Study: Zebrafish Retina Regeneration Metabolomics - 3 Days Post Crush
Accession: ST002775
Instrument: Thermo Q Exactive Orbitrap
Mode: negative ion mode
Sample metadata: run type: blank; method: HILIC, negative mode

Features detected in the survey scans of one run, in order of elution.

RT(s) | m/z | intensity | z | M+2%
625 | 161.045 | 1.8e4 | - | -
626 | 372.867 | 2.8e4 | - | -
626 | 236.999 | 2.8e4 | - | -
626 | 317.942 | 2.1e4 | - | -
627 | 249.953 | 2.9e4 | - | -
627 | 127.996 | 2.4e4 | - | -
627 | 207.952 | 2.3e4 | - | -
628 | 224.023 | 3.1e4 | - | -
628 | 134.024 | 2.2e4 | - | -
628 | 115.020 | 2.0e4 | - | -
629 | 144.056 | 7.4e4 | - | -
629 | 160.937 | 6.0e4 | - | -
629 | 157.061 | 4.1e4 | - | -
629 | 135.056 | 3.8e4 | - | -
629 | 160.051 | 3.4e4 | - | -
629 | 156.056 | 3.3e4 | - | -
629 | 205.160 | 2.7e4 | - | -
629 | 234.982 | 2.6e4 | - | -
629 | 369.872 | 2.5e4 | - | -
629 | 74.032 | 2.3e4 | - | -
629 | 162.030 | 2.1e4 | - | -
630 | 140.025 | 5.0e4 | - | -
630 | 139.051 | 3.9e4 | - | -
630 | 151.051 | 2.5e4 | - | -
630 | 272.945 | 2.4e4 | - | -
630 | 208.098 | 2.3e4 | - | -
630 | 336.952 | 2.2e4 | - | -
630 | 162.086 | 2.1e4 | - | -
630 | 413.931 | 2.0e4 | - | -
630 | 123.044 | 1.9e4 | - | -
631 | 434.933 | 2.9e4 | - | -
631 | 316.848 | 2.4e4 | - | -
631 | 215.017 | 2.0e4 | - | -
632 | 260.976 | 2.7e4 | - | -
633 | 155.046 | 4.6e4 | - | -
633 | 274.892 | 3.8e4 | - | -
634 | 232.976 | 1.4e5 | - | -
634 | 130.040 | 1.2e5 | - | -
634 | 278.001 | 2.6e4 | - | -
634 | 143.034 | 2.4e4 | - | -
634 | 474.855 | 2.3e4 | - | -
634 | 168.030 | 2.3e4 | - | -
635 | 255.881 | 6.8e4 | - | -
635 | 98.043 | 3.2e4 | - | -
635 | 430.836 | 2.3e4 | - | -
636 | 480.986 | 2.9e4 | - | -
636 | 176.950 | 2.2e4 | - | -
636 | 302.964 | 2.0e4 | - | -
637 | 250.982 | 2.7e4 | - | -
637 | 94.029 | 2.6e4 | - | -
638 | 120.056 | 5.9e4 | - | -
638 | 135.019 | 4.2e4 | - | -
638 | 210.939 | 2.5e4 | - | -
638 | 86.024 | 2.2e4 | - | -
638 | 369.872 | 2.1e4 | - | -
639 | 148.051 | 5.5e4 | - | -
640 | 141.034 | 2.0e4 | - | -
640 | 219.978 | 1.9e4 | - | -
641 | 147.029 | 5.5e4 | - | -
641 | 80.916 | 2.7e4 | - | -
641 | 346.880 | 2.2e4 | - | -
641 | 113.035 | 2.2e4 | - | -
641 | 136.936 | 1.9e4 | - | -
642 | 78.918 | 2.7e4 | - | -
642 | 138.030 | 2.3e4 | - | -
642 | 148.970 | 2.1e4 | - | -
643 | 110.024 | 6.6e4 | - | -
643 | 168.030 | 2.3e4 | - | -
644 | 83.024 | 1.2e5 | - | -
644 | 254.962 | 9.1e4 | - | -
644 | 317.983 | 2.6e4 | - | -
644 | 172.106 | 2.6e4 | - | -
644 | 161.893 | 2.6e4 | - | -
644 | 92.032 | 2.5e4 | - | -
644 | 225.062 | 2.4e4 | - | -
644 | 115.029 | 2.0e4 | - | -
646 | 216.999 | 3.8e4 | - | -
646 | 259.023 | 2.6e4 | - | -
646 | 122.043 | 2.4e4 | - | -
646 | 211.170 | 2.4e4 | - | -
646 | 234.971 | 2.1e4 | - | -
648 | 238.976 | 2.5e4 | - | -
648 | 110.035 | 2.0e4 | - | -
648 | 179.071 | 1.8e4 | - | -
649 | 192.078 | 1.9e4 | - | -
650 | 217.008 | 3.0e4 | - | -
650 | 176.970 | 1.8e4 | - | -
651 | 372.898 | 3.6e4 | - | -
651 | 209.004 | 3.3e4 | - | -
651 | 127.996 | 2.6e4 | - | -
651 | 237.000 | 2.5e4 | - | -
651 | 330.894 | 2.3e4 | - | -
651 | 295.192 | 2.0e4 | - | -
651 | 82.002 | 2.0e4 | - | -
652 | 216.998 | 4.1e4 | - | -
652 | 134.024 | 2.6e4 | - | -
652 | 330.948 | 2.5e4 | - | -
652 | 230.983 | 2.5e4 | - | -
652 | 474.969 | 2.5e4 | - | -
652 | 412.951 | 2.3e4 | - | -
652 | 161.045 | 2.1e4 | - | -
652 | 166.993 | 2.1e4 | - | -
653 | 156.912 | 2.8e4 | - | -
653 | 192.958 | 2.7e4 | - | -
654 | 141.021 | 5.0e4 | - | -
654 | 116.021 | 2.6e4 | - | -
654 | 336.911 | 2.0e4 | - | -
655 | 134.035 | 8.5e4 | - | -
655 | 289.909 | 2.8e4 | - | -
655 | 128.017 | 2.5e4 | - | -
655 | 139.003 | 2.0e4 | - | -
656 | 147.029 | 5.5e4 | - | -
656 | 217.009 | 3.2e4 | - | -
656 | 251.149 | 2.5e4 | - | -
657 | 104.024 | 2.4e5 | - | -
657 | 118.040 | 1.7e5 | - | -
657 | 398.983 | 9.1e4 | - | -
657 | 164.046 | 2.6e4 | - | -
657 | 207.952 | 2.6e4 | - | -
657 | 315.849 | 2.1e4 | - | -
657 | 147.056 | 2.1e4 | - | -
658 | 101.980 | 1.2e5 | - | -
658 | 105.045 | 3.8e4 | - | -
658 | 151.051 | 2.5e4 | - | -
658 | 115.029 | 1.8e4 | - | -
659 | 68.013 | 1.2e5 | - | -
659 | 160.937 | 5.1e4 | - | -
659 | 162.086 | 2.3e4 | - | -
660 | 82.029 | 2.1e5 | - | -
660 | 178.062 | 1.1e5 | - | -
660 | 387.027 | 3.4e4 | - | -
660 | 158.072 | 2.7e4 | - | -
660 | 148.970 | 2.5e4 | - | -
660 | 317.942 | 2.1e4 | - | -
660 | 192.066 | 1.9e4 | - | -
660 | 202.906 | 1.9e4 | - | -
661 | 93.008 | 6.0e4 | - | -
661 | 166.050 | 2.6e4 | - | -
661 | 336.952 | 2.6e4 | - | -
662 | 147.029 | 5.3e4 | - | -
662 | 473.284 | 2.7e4 | - | -
662 | 452.906 | 2.6e4 | - | -
662 | 149.035 | 2.2e4 | - | -
663 | 98.043 | 2.7e4 | - | -
663 | 269.213 | 2.5e4 | - | -
663 | 217.992 | 2.4e4 | - | -
663 | 225.062 | 2.3e4 | - | -
663 | 235.921 | 2.3e4 | - | -
664 | 110.035 | 3.1e4 | - | -
664 | 418.914 | 2.3e4 | - | -
665 | 154.997 | 3.1e4 | - | -
665 | 408.871 | 2.8e4 | - | -
665 | 330.894 | 2.6e4 | - | -
665 | 373.898 | 2.2e4 | - | -
666 | 370.903 | 7.4e4 | - | -
666 | 390.915 | 3.2e4 | - | -
666 | 113.035 | 2.2e4 | - | -
667 | 353.944 | 1.6e5 | - | -
667 | 336.911 | 3.1e4 | - | -
667 | 208.098 | 2.4e4 | - | -
667 | 216.013 | 2.1e4 | - | -
669 | 141.020 | 8.7e4 | - | -
670 | 412.897 | 2.8e4 | - | -
670 | 272.945 | 2.8e4 | - | -
671 | 293.933 | 2.1e4 | - | -
671 | 172.961 | 1.9e4 | - | -
671 | 295.192 | 1.8e4 | - | -
672 | 317.942 | 2.7e4 | - | -
672 | 168.030 | 2.2e4 | - | -
672 | 166.993 | 2.0e4 | - | -
672 | 139.022 | 1.7e4 | - | -
673 | 101.023 | 2.5e5 | - | -
673 | 99.925 | 1.2e5 | - | -
673 | 342.045 | 2.3e4 | - | -
674 | 168.986 | 2.6e4 | - | -
674 | 190.986 | 2.2e4 | - | -
674 | 116.021 | 2.2e4 | - | -
674 | 110.035 | 2.1e4 | - | -
675 | 527.448 | 4.9e4 | - | -
675 | 194.910 | 3.3e4 | - | -
675 | 143.034 | 2.1e4 | - | -
676 | 270.889 | 1.0e5 | - | -
676 | 428.839 | 8.5e4 | 1 | -
676 | 346.880 | 3.5e4 | - | -
676 | 311.169 | 2.3e4 | - | -
676 | 210.939 | 2.0e4 | - | -
677 | 205.160 | 3.7e4 | - | -
677 | 191.092 | 3.3e4 | - | -
677 | 449.824 | 3.2e4 | - | -
677 | 134.046 | 3.0e4 | - | -
677 | 159.893 | 2.4e4 | - | -
678 | 366.822 | 4.4e4 | - | -
678 | 389.857 | 3.0e4 | - | -
678 | 197.903 | 2.8e4 | - | -
679 | 101.023 | 2.4e5 | - | -
679 | 99.925 | 1.8e5 | - | -
679 | 427.842 | 7.4e4 | - | -
679 | 414.888 | 6.4e4 | - | -
679 | 474.855 | 6.2e4 | - | -
679 | 208.098 | 2.5e4 | - | -
679 | 367.821 | 2.5e4 | - | -
679 | 74.024 | 2.2e4 | - | -
679 | 468.838 | 2.1e4 | - | -
680 | 122.024 | 3.6e4 | - | -
680 | 366.887 | 3.3e4 | - | -
680 | 332.851 | 3.0e4 | - | -
680 | 526.803 | 2.7e4 | - | -
681 | 196.904 | 1.2e5 | - | -
681 | 348.866 | 1.0e5 | - | -
682 | 371.901 | 1.1e5 | - | -
682 | 274.888 | 3.9e4 | - | -
682 | 194.082 | 2.5e4 | - | -
682 | 228.205 | 2.4e4 | - | -
682 | 159.893 | 2.3e4 | - | -
683 | 99.925 | 2.2e5 | - | -
683 | 368.872 | 1.9e5 | - | -
683 | 274.881 | 1.7e5 | - | -
683 | 147.029 | 4.2e4 | - | -
683 | 508.814 | 3.6e4 | - | -
683 | 295.192 | 2.6e4 | - | -
683 | 265.853 | 2.3e4 | - | -
683 | 242.986 | 2.1e4 | - | -
683 | 318.981 | 1.9e4 | - | -
684 | 372.866 | 1.1e5 | 1 | -
684 | 430.836 | 8.4e4 | - | -
684 | 446.850 | 3.4e4 | - | -
684 | 293.933 | 3.1e4 | - | -
684 | 221.082 | 2.4e4 | - | -
684 | 251.149 | 2.4e4 | - | -
685 | 426.789 | 5.1e4 | - | -
685 | 534.822 | 3.9e4 | - | -
685 | 474.909 | 2.5e4 | - | -
686 | 448.826 | 4.5e4 | - | -
687 | 471.829 | 3.1e4 | - | -
688 | 349.864 | 1.3e5 | - | -
688 | 239.836 | 5.7e4 | - | -
688 | 393.905 | 5.1e4 | - | -
688 | 275.881 | 3.5e4 | - | -
688 | 426.844 | 3.2e4 | - | -
689 | 352.859 | 1.1e5 | 1 | -
689 | 332.885 | 9.5e4 | - | -
689 | 320.840 | 6.3e4 | - | -
689 | 412.826 | 2.5e4 | - | -
689 | 116.021 | 2.2e4 | - | -
691 | 197.155 | 4.2e4 | - | -
691 | 176.895 | 3.6e4 | - | -
691 | 166.012 | 3.5e4 | - | -
691 | 431.836 | 3.4e4 | - | -
691 | 141.967 | 3.1e4 | - | -
692 | 238.836 | 1.9e5 | - | -
692 | 572.807 | 1.1e5 | - | -
692 | 470.829 | 1.0e5 | - | -
692 | 369.872 | 5.8e4 | - | -
692 | 392.852 | 5.4e4 | - | -
692 | 448.847 | 4.8e4 | - | -
692 | 654.810 | 4.5e4 | - | -
692 | 574.804 | 3.7e4 | - | -
692 | 314.874 | 3.6e4 | - | -
692 | 125.024 | 2.7e4 | - | -
692 | 87.716 | 2.2e4 | - | -
692 | 632.774 | 2.2e4 | - | -
693 | 512.840 | 1.8e5 | 1 | 28
693 | 450.821 | 4.8e4 | - | -
693 | 336.936 | 3.4e4 | - | -
695 | 232.870 | 3.9e4 | - | -
695 | 496.827 | 2.6e4 | - | -
695 | 136.015 | 2.6e4 | - | -
695 | 158.090 | 2.5e4 | - | -
695 | 236.842 | 2.3e4 | - | -
696 | 138.019 | 2.5e5 | - | -
696 | 232.931 | 3.2e4 | - | -
696 | 632.828 | 2.5e4 | - | -
697 | 370.924 | 2.0e5 | - | -
697 | 573.806 | 5.4e4 | - | -
697 | 410.818 | 4.3e4 | - | -
697 | 225.062 | 3.3e4 | - | -
698 | 294.889 | 2.3e5 | - | -
698 | 494.829 | 1.1e5 | - | -
698 | 436.859 | 8.1e4 | - | -
698 | 350.851 | 7.9e4 | - | -
698 | 290.884 | 7.5e4 | - | -
698 | 372.843 | 4.2e4 | - | -
698 | 472.826 | 3.7e4 | - | -
698 | 165.837 | 3.4e4 | - | -
698 | 372.921 | 3.3e4 | - | -
698 | 173.004 | 3.3e4 | - | -
699 | 136.891 | 1.6e5 | - | -
699 | 354.833 | 4.4e4 | - | -
699 | 452.819 | 4.4e4 | - | -
699 | 352.848 | 4.2e4 | - | -
699 | 183.102 | 3.2e4 | - | -
699 | 87.715 | 2.8e4 | - | -
699 | 452.927 | 2.7e4 | - | -
699 | 120.930 | 2.6e4 | - | -
700 | 392.906 | 2.4e5 | - | -
700 | 254.907 | 3.1e4 | - | -
700 | 184.934 | 2.8e4 | - | -
700 | 461.016 | 2.5e4 | - | -
700 | 434.807 | 2.3e4 | - | -
701 | 312.907 | 1.0e5 | - | -
701 | 371.923 | 5.0e4 | - | -
701 | 87.019 | 3.9e4 | - | -
701 | 292.837 | 3.7e4 | - | -
701 | 432.810 | 3.6e4 | - | -
701 | 228.205 | 3.4e4 | - | -
701 | 232.919 | 3.1e4 | - | -
701 | 310.893 | 2.6e4 | - | -
702 | 334.939 | 1.7e5 | - | -
702 | 294.896 | 4.5e4 | - | -
702 | 339.924 | 4.2e4 | - | -
702 | 136.936 | 3.2e4 | - | -
703 | 336.797 | 5.1e4 | - | -
703 | 172.106 | 3.5e4 | - | -
703 | 293.950 | 2.8e4 | - | -
703 | 166.050 | 2.6e4 | - | -
704 | 374.950 | 6.1e4 | - | -
704 | 218.858 | 5.1e4 | - | -
704 | 221.182 | 3.9e4 | - | -
705 | 452.873 | 7.7e4 | - | -
705 | 150.067 | 6.0e4 | - | -
705 | 368.861 | 3.7e4 | - | -
705 | 377.870 | 3.0e4 | - | -
705 | 175.087 | 2.7e4 | - | -
706 | 133.076 | 2.4e5 | 1 | -
706 | 293.946 | 1.8e5 | 1 | -
706 | 196.994 | 1.3e5 | - | -
706 | 316.983 | 1.0e5 | - | -
706 | 117.926 | 5.8e4 | - | -
706 | 203.155 | 4.4e4 | - | -
706 | 208.098 | 3.8e4 | - | -
706 | 242.986 | 3.0e4 | - | -
706 | 92.927 | 2.9e4 | - | -
707 | 136.891 | 2.1e5 | - | -
707 | 131.071 | 1.5e5 | - | -
707 | 315.928 | 8.5e4 | - | -
707 | 116.940 | 8.5e4 | - | -
707 | 235.921 | 6.3e4 | - | -
707 | 257.961 | 5.2e4 | - | -
707 | 342.799 | 4.2e4 | - | -
707 | 264.161 | 4.0e4 | - | -
707 | 170.833 | 3.8e4 | - | -
707 | 393.279 | 3.7e4 | - | -
707 | 478.680 | 3.3e4 | - | -
707 | 205.135 | 3.3e4 | - | -
708 | 310.957 | 1.6e5 | - | -
708 | 141.020 | 6.0e4 | - | -
708 | 217.878 | 4.8e4 | - | -
708 | 160.892 | 3.0e4 | - | -
709 | 294.943 | 1.1e5 | - | -
709 | 317.903 | 6.2e4 | - | -
709 | 131.019 | 4.9e4 | - | -
709 | 335.939 | 4.7e4 | - | -
709 | 190.859 | 4.2e4 | - | -
709 | 295.888 | 4.1e4 | - | -
709 | 396.765 | 4.1e4 | - | -
710 | 166.014 | 1.0e5 | - | -
710 | 234.929 | 9.7e4 | - | -
710 | 365.268 | 5.6e4 | - | -
710 | 258.958 | 4.3e4 | - | -
710 | 389.165 | 4.3e4 | - | -
710 | 149.060 | 4.1e4 | - | -
710 | 110.024 | 4.1e4 | - | -
710 | 94.004 | 3.9e4 | - | -
710 | 158.947 | 3.8e4 | - | -
710 | 203.904 | 3.4e4 | - | -
710 | 278.931 | 3.3e4 | - | -
710 | 203.056 | 3.1e4 | - | -
711 | 161.045 | 5.1e4 | - | -
711 | 116.024 | 4.1e4 | - | -
711 | 139.014 | 4.1e4 | - | -
711 | 438.687 | 4.1e4 | - | -
711 | 186.158 | 4.0e4 | - | -
711 | 143.034 | 3.1e4 | - | -
713 | 286.889 | 4.2e4 | - | -
713 | 125.035 | 3.4e4 | - | -
713 | 87.718 | 3.1e4 | - | -
714 | 116.945 | 4.8e4 | - | -
714 | 232.870 | 3.4e4 | - | -
715 | 121.040 | 9.1e4 | - | -
715 | 147.029 | 9.0e4 | - | -
715 | 141.020 | 6.9e4 | - | -
715 | 289.999 | 5.3e4 | - | -
715 | 352.225 | 4.9e4 | - | -
715 | 316.925 | 4.6e4 | - | -
715 | 99.044 | 4.4e4 | - | -
715 | 112.039 | 3.4e4 | - | -
717 | 174.954 | 1.4e5 | - | -
717 | 314.806 | 3.9e4 | - | -
718 | 158.944 | 6.8e4 | - | -
718 | 317.780 | 6.0e4 | - | -
718 | 120.056 | 5.6e4 | - | -
718 | 183.102 | 4.2e4 | - | -
718 | 378.154 | 3.9e4 | - | -
718 | 199.932 | 3.6e4 | - | -
718 | 282.253 | 2.9e4 | - | -
719 | 215.017 | 9.1e4 | - | -
719 | 167.065 | 6.2e4 | - | -
719 | 115.020 | 2.6e4 | - | -
720 | 131.071 | 1.6e5 | - | -
720 | 258.845 | 6.0e4 | - | -
